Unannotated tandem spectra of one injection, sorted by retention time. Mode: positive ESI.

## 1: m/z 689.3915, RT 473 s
226.949 5%
264.126 3%
424.900 3%
436.160 3%
486.853 4%
511.393 5%
569.436 23%
570.443 8%
571.448 4%
689.385 100%

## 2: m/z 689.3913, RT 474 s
142.937 2%
193.133 3%
226.951 3%
378.143 2%
434.064 2%
511.393 3%
569.438 20%
570.438 8%
571.441 3%
689.387 100%

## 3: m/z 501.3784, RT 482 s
219.102 8%
226.951 23%
265.198 9%
348.362 8%
363.876 9%
408.206 10%
422.229 8%
425.174 8%
463.909 8%
501.372 100%

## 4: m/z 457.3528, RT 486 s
174.993 5%
263.122 3%
272.153 3%
287.055 5%
323.928 4%
369.241 3%
387.086 4%
413.328 3%
454.908 4%
457.348 100%

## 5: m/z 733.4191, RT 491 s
107.968 7%
158.965 7%
226.951 12%
227.947 6%
266.123 6%
321.165 6%
398.159 7%
415.828 7%
686.361 7%
733.413 100%

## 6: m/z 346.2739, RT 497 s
158.998 6%
176.127 5%
177.111 5%
239.167 5%
284.162 5%
291.014 6%
306.876 5%
315.728 6%
317.726 5%
346.272 100%

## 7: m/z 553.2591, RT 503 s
285.277 7%
301.136 5%
379.267 6%
419.187 6%
513.807 5%
529.485 6%
537.013 6%
551.272 6%
551.349 8%
553.254 100%

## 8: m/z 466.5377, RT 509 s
109.096 6%
363.193 8%
390.228 9%
421.354 7%
422.367 14%
444.192 7%
463.273 9%
463.775 16%
464.287 16%
466.535 100%

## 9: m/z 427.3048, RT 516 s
113.069 10%
158.964 10%
220.934 15%
226.952 25%
228.964 12%
231.195 12%
279.069 10%
288.915 24%
397.234 12%
427.301 100%

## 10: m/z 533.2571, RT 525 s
239.160 3%
487.234 3%
493.132 3%
500.221 8%
515.242 12%
516.244 10%
516.304 3%
530.330 3%
531.524 4%
533.255 100%

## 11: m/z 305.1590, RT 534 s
160.053 6%
184.885 8%
201.076 8%
220.942 8%
223.242 7%
250.776 8%
267.238 9%
303.104 9%
303.141 9%
305.158 100%

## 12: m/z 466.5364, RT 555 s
226.957 4%
265.966 5%
295.095 5%
386.249 5%
422.029 5%
427.311 5%
463.297 5%
463.768 5%
464.308 6%
466.535 100%

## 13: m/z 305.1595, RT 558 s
158.957 6%
208.136 7%
212.886 6%
226.121 7%
231.135 6%
241.194 8%
285.179 6%
303.087 7%
303.141 12%
305.159 100%

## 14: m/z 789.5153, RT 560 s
158.962 13%
226.954 26%
257.106 11%
291.224 10%
495.291 14%
535.279 11%
590.838 11%
787.404 10%
787.493 51%
789.512 100%

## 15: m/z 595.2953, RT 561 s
235.126 9%
320.861 5%
372.779 5%
382.857 5%
476.223 9%
523.295 5%
567.303 7%
568.296 5%
577.274 6%
595.292 100%

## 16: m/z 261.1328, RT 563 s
139.059 6%
172.985 5%
199.142 5%
205.081 5%
220.096 4%
259.076 5%
259.115 11%
259.202 5%
259.281 4%
261.130 100%

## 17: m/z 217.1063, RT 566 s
110.115 6%
123.118 5%
156.991 4%
184.083 4%
189.143 5%
209.056 6%
209.139 4%
215.020 4%
215.125 11%
217.105 100%

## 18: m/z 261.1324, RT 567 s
134.017 5%
172.990 4%
204.981 4%
208.144 5%
215.052 4%
220.929 4%
258.948 6%
259.117 11%
259.281 7%
261.130 100%

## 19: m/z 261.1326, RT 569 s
134.999 4%
220.105 4%
221.981 6%
228.176 5%
259.028 5%
259.079 8%
259.117 8%
259.216 4%
259.284 10%
261.131 100%

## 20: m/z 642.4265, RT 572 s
197.975 10%
226.954 31%
227.954 10%
288.918 13%
335.223 12%
471.104 16%
639.406 67%
639.955 14%
640.408 36%
642.423 100%

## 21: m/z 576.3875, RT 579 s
168.949 10%
190.028 10%
221.151 10%
480.027 12%
527.005 12%
573.406 13%
573.908 16%
574.349 12%
574.398 14%
576.380 100%

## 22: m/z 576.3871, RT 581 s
144.079 7%
226.949 7%
268.932 6%
306.882 8%
358.769 7%
507.749 7%
565.411 6%
573.430 13%
574.401 16%
576.384 100%

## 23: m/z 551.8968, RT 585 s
139.106 81%
158.968 86%
204.139 93%
311.288 83%
385.185 93%
417.730 83%
504.270 88%
542.390 100%
549.342 78%
550.378 95%

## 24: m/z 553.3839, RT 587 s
132.994 10%
214.154 10%
312.290 10%
421.232 11%
447.296 14%
550.620 10%
550.840 10%
551.353 20%
551.623 10%
553.380 100%

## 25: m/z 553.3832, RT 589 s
158.963 8%
185.130 9%
207.098 9%
226.952 11%
265.961 11%
287.170 8%
462.226 9%
543.406 8%
551.352 15%
553.379 100%

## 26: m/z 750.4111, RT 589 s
158.963 13%
186.122 8%
226.953 13%
327.020 9%
362.924 7%
611.426 7%
709.382 100%
710.382 29%
711.381 51%
712.387 25%

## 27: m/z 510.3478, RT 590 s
298.172 5%
312.153 4%
373.233 4%
374.884 4%
507.321 9%
507.813 6%
508.330 13%
508.366 4%
508.581 67%
510.343 100%

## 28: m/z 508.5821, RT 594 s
226.954 7%
249.153 8%
257.304 8%
271.212 9%
306.894 13%
320.178 10%
402.991 8%
444.878 7%
506.583 8%
508.582 100%

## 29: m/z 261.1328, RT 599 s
136.955 3%
218.201 3%
219.886 3%
231.038 5%
258.288 4%
259.078 3%
259.119 11%
259.183 4%
259.283 5%
261.132 100%

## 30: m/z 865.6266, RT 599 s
226.952 13%
238.952 9%
362.928 9%
425.835 10%
431.923 9%
480.023 9%
634.871 9%
789.402 10%
861.550 9%
865.620 100%

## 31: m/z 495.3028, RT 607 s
158.964 3%
226.952 19%
288.924 5%
357.151 4%
362.925 3%
414.268 3%
463.800 3%
471.781 3%
492.556 5%
495.299 100%

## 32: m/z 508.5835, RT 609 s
184.200 8%
210.125 8%
215.090 7%
256.302 13%
355.219 9%
374.894 7%
464.257 7%
505.777 8%
506.564 9%
508.579 100%

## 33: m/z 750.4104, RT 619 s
226.965 16%
653.302 9%
693.337 14%
709.378 100%
710.387 41%
711.378 65%
712.004 9%
712.376 30%
747.512 13%
750.404 9%

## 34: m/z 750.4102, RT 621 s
226.953 12%
683.441 7%
693.346 7%
695.363 7%
709.381 100%
710.388 49%
711.381 48%
712.385 23%
747.851 8%
748.832 7%

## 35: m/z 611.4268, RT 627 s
168.073 5%
179.112 7%
226.946 5%
243.939 10%
509.314 5%
567.765 6%
590.908 5%
604.870 7%
608.951 6%
611.422 100%

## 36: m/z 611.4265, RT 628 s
214.157 6%
226.948 10%
283.271 7%
336.931 9%
574.343 6%
608.939 9%
609.100 6%
609.372 7%
609.437 6%
611.421 100%

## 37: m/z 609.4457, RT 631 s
200.969 48%
201.008 50%
214.160 62%
226.954 58%
311.228 50%
404.911 55%
430.919 100%
471.281 48%
539.483 49%
573.823 56%

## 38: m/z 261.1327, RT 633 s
89.071 2%
133.040 2%
166.069 2%
178.943 2%
188.982 2%
198.957 2%
218.887 2%
259.157 2%
259.285 4%
261.132 100%

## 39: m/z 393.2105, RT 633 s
111.053 9%
142.125 6%
149.021 8%
158.963 24%
226.952 5%
340.348 8%
372.833 7%
391.193 11%
393.211 100%

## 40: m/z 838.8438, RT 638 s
158.961 9%
226.949 28%
430.912 21%
498.904 13%
566.886 36%
634.877 14%
702.860 29%
771.499 100%
772.505 49%
773.514 15%

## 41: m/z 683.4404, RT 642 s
177.114 13%
226.948 43%
291.160 12%
301.997 12%
584.389 12%
614.345 15%
634.884 13%
681.504 13%
681.709 13%
683.431 100%

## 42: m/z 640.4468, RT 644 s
173.071 10%
185.135 8%
226.955 12%
242.931 10%
311.297 10%
439.864 9%
569.314 9%
575.107 14%
624.492 9%
640.438 100%

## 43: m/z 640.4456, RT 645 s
226.950 10%
317.226 8%
401.935 9%
420.816 7%
424.953 8%
427.871 7%
441.355 10%
607.876 7%
638.469 10%
640.443 100%

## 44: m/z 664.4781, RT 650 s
158.965 15%
226.950 24%
362.930 19%
430.912 18%
436.265 100%
437.267 32%
438.259 12%
524.838 12%
662.759 20%
664.479 32%

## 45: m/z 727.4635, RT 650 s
158.963 23%
226.948 32%
252.874 12%
286.883 11%
456.141 11%
524.818 12%
536.616 11%
685.441 12%
686.432 18%
727.459 100%

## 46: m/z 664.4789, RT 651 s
158.962 6%
226.952 7%
362.926 11%
418.258 3%
430.915 7%
436.267 100%
437.270 22%
438.268 4%
526.827 3%
664.476 37%

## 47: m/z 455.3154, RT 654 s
184.887 4%
218.919 4%
252.872 6%
320.864 4%
385.174 5%
452.299 5%
452.525 5%
453.222 4%
453.303 6%
455.312 100%

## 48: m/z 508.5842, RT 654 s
226.950 18%
232.131 12%
234.116 11%
240.267 11%
421.222 10%
439.146 11%
441.303 20%
490.488 9%
506.555 10%
508.579 100%

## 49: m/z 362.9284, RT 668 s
151.101 5%
158.965 74%
159.969 5%
226.951 100%
227.950 5%
228.968 5%
250.878 5%
360.225 6%
361.147 11%
361.241 22%

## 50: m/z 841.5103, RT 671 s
226.950 12%
299.074 4%
495.291 16%
496.295 7%
519.295 6%
702.862 5%
773.516 100%
774.517 50%
775.521 12%
795.489 5%

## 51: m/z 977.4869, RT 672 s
158.966 29%
362.928 19%
430.908 17%
559.288 18%
566.893 17%
773.515 100%
774.525 65%
775.511 52%
931.475 44%
932.480 21%

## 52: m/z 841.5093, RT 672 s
226.952 9%
299.072 4%
495.291 14%
496.294 6%
519.292 5%
520.293 4%
773.517 100%
774.521 36%
775.525 18%
795.501 5%

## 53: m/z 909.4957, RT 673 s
226.951 15%
228.956 8%
494.559 19%
495.295 18%
495.553 10%
519.293 7%
702.873 15%
773.516 100%
774.518 57%
775.521 22%

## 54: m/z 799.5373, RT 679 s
158.961 20%
226.950 44%
320.866 10%
362.922 11%
430.919 10%
498.908 9%
519.287 13%
521.301 19%
795.500 10%
799.530 100%

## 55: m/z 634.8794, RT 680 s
158.966 52%
217.086 10%
226.952 67%
227.954 16%
265.961 15%
362.927 100%
408.335 11%
430.915 67%
493.849 13%
498.907 22%

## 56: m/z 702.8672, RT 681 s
158.962 24%
226.952 41%
362.920 39%
430.912 100%
469.935 13%
488.378 20%
566.889 43%
669.453 13%
671.472 14%
699.468 12%

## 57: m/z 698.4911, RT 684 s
156.986 11%
158.964 15%
226.951 100%
362.923 18%
430.912 35%
488.364 12%
498.901 20%
566.885 17%
634.867 11%
698.484 74%

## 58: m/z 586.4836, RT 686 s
216.919 9%
226.951 30%
352.891 9%
379.905 8%
582.897 15%
583.337 11%
583.406 14%
583.489 11%
583.919 14%
586.479 100%

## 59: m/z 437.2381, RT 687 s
102.093 9%
158.961 8%
182.894 7%
184.886 9%
232.113 9%
301.164 9%
371.158 8%
399.065 9%
434.295 17%
437.236 100%

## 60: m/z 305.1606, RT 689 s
172.094 6%
172.980 6%
178.079 7%
218.172 7%
232.083 8%
235.133 6%
303.104 12%
303.147 6%
305.159 100%

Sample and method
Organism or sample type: Cyanobacteria
Mass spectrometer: maXis
Preparation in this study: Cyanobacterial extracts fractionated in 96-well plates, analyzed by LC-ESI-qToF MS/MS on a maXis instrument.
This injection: method: LC-ESI-qToF MS/MS, maXis
Data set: Cyanobacteria
MassIVE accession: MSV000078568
